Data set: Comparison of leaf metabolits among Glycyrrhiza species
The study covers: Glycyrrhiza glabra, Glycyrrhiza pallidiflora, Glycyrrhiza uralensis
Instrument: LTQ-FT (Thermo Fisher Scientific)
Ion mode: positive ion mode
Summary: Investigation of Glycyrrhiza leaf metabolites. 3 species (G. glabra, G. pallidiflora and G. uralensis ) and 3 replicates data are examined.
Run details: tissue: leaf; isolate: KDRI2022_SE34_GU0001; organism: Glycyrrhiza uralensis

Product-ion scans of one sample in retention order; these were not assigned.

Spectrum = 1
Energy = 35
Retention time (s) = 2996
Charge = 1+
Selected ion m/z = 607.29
n,mz,RA
1,547.30,100
2,548.34,17
3,575.30,6
$$$$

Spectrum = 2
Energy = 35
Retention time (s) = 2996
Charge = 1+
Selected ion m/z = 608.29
n,mz,RA
1,547.32,100
2,548.32,53
3,575.30,6
$$$$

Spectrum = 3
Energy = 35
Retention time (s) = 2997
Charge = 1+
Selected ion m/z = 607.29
n,mz,RA
1,547.32,100
2,548.31,16
3,575.30,6
$$$$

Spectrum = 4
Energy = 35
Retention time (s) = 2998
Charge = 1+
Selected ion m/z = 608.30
n,mz,RA
1,547.27,100
2,548.29,70
3,549.30,4
4,575.30,6
$$$$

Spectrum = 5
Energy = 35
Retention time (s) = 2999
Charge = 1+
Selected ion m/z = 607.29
n,mz,RA
1,547.28,100
2,548.38,17
3,575.31,6
$$$$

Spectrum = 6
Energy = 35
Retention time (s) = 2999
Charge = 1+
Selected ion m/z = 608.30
n,mz,RA
1,547.33,100
2,548.32,57
3,575.29,6
$$$$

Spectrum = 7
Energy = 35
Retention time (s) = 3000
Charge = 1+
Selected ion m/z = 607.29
n,mz,RA
1,547.29,100
2,548.29,15
3,575.28,6
$$$$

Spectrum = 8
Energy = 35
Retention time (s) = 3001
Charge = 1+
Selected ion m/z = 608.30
n,mz,RA
1,547.31,100
2,548.32,47
3,575.30,6
$$$$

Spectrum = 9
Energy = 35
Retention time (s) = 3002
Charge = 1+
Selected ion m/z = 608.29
n,mz,RA
1,195.08,11
2,363.23,7
3,365.30,8
4,368.32,13
5,395.25,76
6,396.36,22
7,397.26,34
8,436.24,10
9,448.24,100
10,547.33,40
11,548.37,16
12,575.28,5
13,577.29,13
$$$$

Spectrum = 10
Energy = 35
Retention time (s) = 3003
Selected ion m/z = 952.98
n,mz,RA
1,343.36,86
2,503.48,31
3,559.59,85
4,571.40,93
5,579.33,40
6,634.37,63
7,648.25,46
8,665.70,63
9,794.57,32
10,811.81,32
11,819.52,53
12,843.26,21
13,863.55,49
14,867.55,59
15,870.58,22
16,878.90,84
17,892.87,22
18,901.94,36
19,903.57,43
20,908.61,38
21,911.47,38
22,922.53,100
$$$$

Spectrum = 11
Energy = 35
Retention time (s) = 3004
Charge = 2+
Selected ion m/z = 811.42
n,mz,RA
1,666.12,13
2,680.10,52
3,680.99,9
4,722.70,14
5,727.77,4
6,736.62,100
7,737.43,17
8,788.15,19
9,793.22,8
10,794.05,4
11,801.79,7
12,1065.53,7
13,1066.50,5
14,1164.55,17
15,1165.56,10
16,1221.52,6
17,1222.57,5
$$$$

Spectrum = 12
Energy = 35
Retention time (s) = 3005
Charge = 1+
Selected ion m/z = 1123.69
n,mz,RA
1,994.60,8
2,1037.63,4
3,1065.62,100
4,1105.66,23
$$$$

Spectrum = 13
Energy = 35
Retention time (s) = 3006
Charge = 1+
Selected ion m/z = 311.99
n,mz,RA
1,176.97,6
2,204.00,19
3,206.05,9
4,210.10,5
5,211.14,6
6,246.06,56
7,247.09,13
8,248.06,28
9,269.96,46
10,283.92,100
$$$$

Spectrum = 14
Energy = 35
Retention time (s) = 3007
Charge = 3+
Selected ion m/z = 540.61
n,mz,RA
1,232.16,17
2,339.06,19
3,370.61,31
4,408.49,47
5,409.18,18
6,427.50,25
7,440.17,52
8,454.28,21
9,466.78,32
10,479.25,24
11,479.96,47
12,482.96,54
13,483.61,45
14,505.79,100
15,511.25,19
16,512.34,28
17,518.99,43
18,523.48,26
19,524.54,22
20,526.35,17
21,531.46,60
22,784.43,19
$$$$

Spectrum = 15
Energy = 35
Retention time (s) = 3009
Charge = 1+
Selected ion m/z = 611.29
n,mz,RA
1,195.13,14
2,196.13,7
3,236.17,5
4,237.17,4
5,365.33,7
6,366.30,13
7,367.29,4
8,368.23,5
9,369.23,10
10,397.29,42
11,398.30,90
12,399.29,27
13,436.29,6
14,437.23,14
15,448.28,45
16,449.25,100
17,450.24,34
18,578.24,25
19,579.28,14
20,593.29,5
$$$$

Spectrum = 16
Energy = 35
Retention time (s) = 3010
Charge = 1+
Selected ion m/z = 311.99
n,mz,RA
1,177.04,5
2,203.96,19
3,206.05,9
4,210.08,6
5,211.12,7
6,246.02,58
7,247.08,13
8,248.06,30
9,249.08,5
10,269.96,39
11,283.94,100
$$$$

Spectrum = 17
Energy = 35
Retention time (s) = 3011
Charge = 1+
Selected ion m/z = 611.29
n,mz,RA
1,195.08,14
2,196.10,7
3,236.18,7
4,237.19,4
5,365.23,5
6,366.28,14
7,367.24,6
8,368.23,6
9,369.21,10
10,397.21,38
11,398.23,90
12,399.26,35
13,436.30,7
14,437.24,12
15,438.23,6
16,448.22,38
17,449.22,100
18,450.23,47
19,578.32,23
20,579.30,20
21,593.32,5
$$$$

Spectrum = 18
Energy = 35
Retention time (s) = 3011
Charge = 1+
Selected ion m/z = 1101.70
n,mz,RA
1,339.24,5
2,485.24,19
3,486.27,10
4,504.21,5
5,607.33,12
6,647.32,31
7,665.27,100
8,891.41,7
9,892.43,6
10,970.46,5
11,988.50,5
12,1043.54,17
13,1083.58,32
$$$$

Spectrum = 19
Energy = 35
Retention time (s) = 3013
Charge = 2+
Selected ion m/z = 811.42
n,mz,RA
1,665.90,7
2,666.56,8
3,680.15,53
4,680.95,7
5,722.42,7
6,723.10,10
7,727.83,5
8,736.67,100
9,737.49,15
10,788.19,19
11,793.29,8
12,794.15,4
13,801.71,4
14,1065.47,7
15,1066.52,5
16,1164.54,15
17,1165.58,11
18,1221.59,6
19,1222.59,5
$$$$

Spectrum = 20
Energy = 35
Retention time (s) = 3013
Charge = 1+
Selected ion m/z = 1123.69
n,mz,RA
1,994.59,7
2,1065.61,100
3,1105.66,25
$$$$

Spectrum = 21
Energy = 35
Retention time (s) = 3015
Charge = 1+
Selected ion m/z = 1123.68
n,mz,RA
1,994.63,7
2,1065.65,100
3,1105.65,24
$$$$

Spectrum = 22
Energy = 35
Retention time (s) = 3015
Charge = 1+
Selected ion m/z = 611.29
n,mz,RA
1,195.08,14
2,196.13,5
3,236.18,5
4,365.27,6
5,366.26,11
6,367.24,5
7,368.22,7
8,369.21,9
9,397.26,39
10,398.27,79
11,399.28,29
12,436.22,6
13,437.24,13
14,438.30,5
15,448.26,39
16,449.25,100
17,450.23,38
18,578.24,24
19,579.28,12
20,593.27,5
$$$$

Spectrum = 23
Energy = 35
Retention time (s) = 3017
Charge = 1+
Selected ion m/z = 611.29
n,mz,RA
1,195.10,13
2,196.12,8
3,236.17,7
4,237.16,5
5,365.31,6
6,366.27,13
7,367.27,7
8,368.24,6
9,369.24,8
10,370.28,5
11,397.27,39
12,398.25,75
13,399.25,48
14,436.25,7
15,437.18,14
16,438.13,7
17,448.23,39
18,449.21,100
19,450.22,62
20,578.33,16
21,579.26,24
22,593.19,5
$$$$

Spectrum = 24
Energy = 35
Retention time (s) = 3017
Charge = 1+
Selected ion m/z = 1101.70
n,mz,RA
1,339.25,6
2,485.25,19
3,486.22,8
4,504.25,4
5,607.27,11
6,647.28,30
7,665.28,100
8,891.33,7
9,892.38,6
10,970.39,5
11,988.50,4
12,1043.47,20
13,1083.61,29
$$$$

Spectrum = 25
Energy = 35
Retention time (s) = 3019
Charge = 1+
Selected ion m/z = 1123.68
n,mz,RA
1,994.55,6
2,1065.65,100
3,1105.67,24
$$$$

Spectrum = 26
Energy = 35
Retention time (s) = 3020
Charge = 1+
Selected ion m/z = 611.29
n,mz,RA
1,195.12,13
2,196.15,7
3,236.20,6
4,237.22,4
5,365.26,5
6,366.25,11
7,367.23,5
8,368.24,6
9,369.22,10
10,397.28,40
11,398.28,80
12,399.28,32
13,436.27,7
14,437.22,13
15,438.20,5
16,448.26,41
17,449.29,100
18,450.25,39
19,578.33,22
20,579.30,14
21,593.29,5
$$$$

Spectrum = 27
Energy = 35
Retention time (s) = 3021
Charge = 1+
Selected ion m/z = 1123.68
n,mz,RA
1,994.59,7
2,1037.66,4
3,1065.66,100
4,1105.66,24
$$$$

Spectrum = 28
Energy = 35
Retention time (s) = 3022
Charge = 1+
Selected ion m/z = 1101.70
n,mz,RA
1,339.25,5
2,485.27,17
3,486.24,8
4,607.34,10
5,647.30,30
6,665.30,100
7,891.45,6
8,892.43,6
9,970.51,6
10,988.48,4
11,1043.46,18
12,1083.61,30
$$$$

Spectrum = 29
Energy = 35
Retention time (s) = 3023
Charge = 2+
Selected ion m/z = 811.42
n,mz,RA
1,666.28,13
2,679.93,19
3,680.54,47
4,681.45,5
5,723.02,21
6,728.51,5
7,736.86,100
8,737.56,30
9,788.33,19
10,789.15,9
11,793.68,10
12,802.07,7
13,995.55,4
14,1065.41,5
15,1066.49,6
16,1164.53,9
17,1165.53,20
18,1222.61,9
$$$$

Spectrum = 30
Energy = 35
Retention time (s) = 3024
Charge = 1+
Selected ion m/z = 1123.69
n,mz,RA
1,994.56,8
2,1065.60,100
3,1105.64,24
$$$$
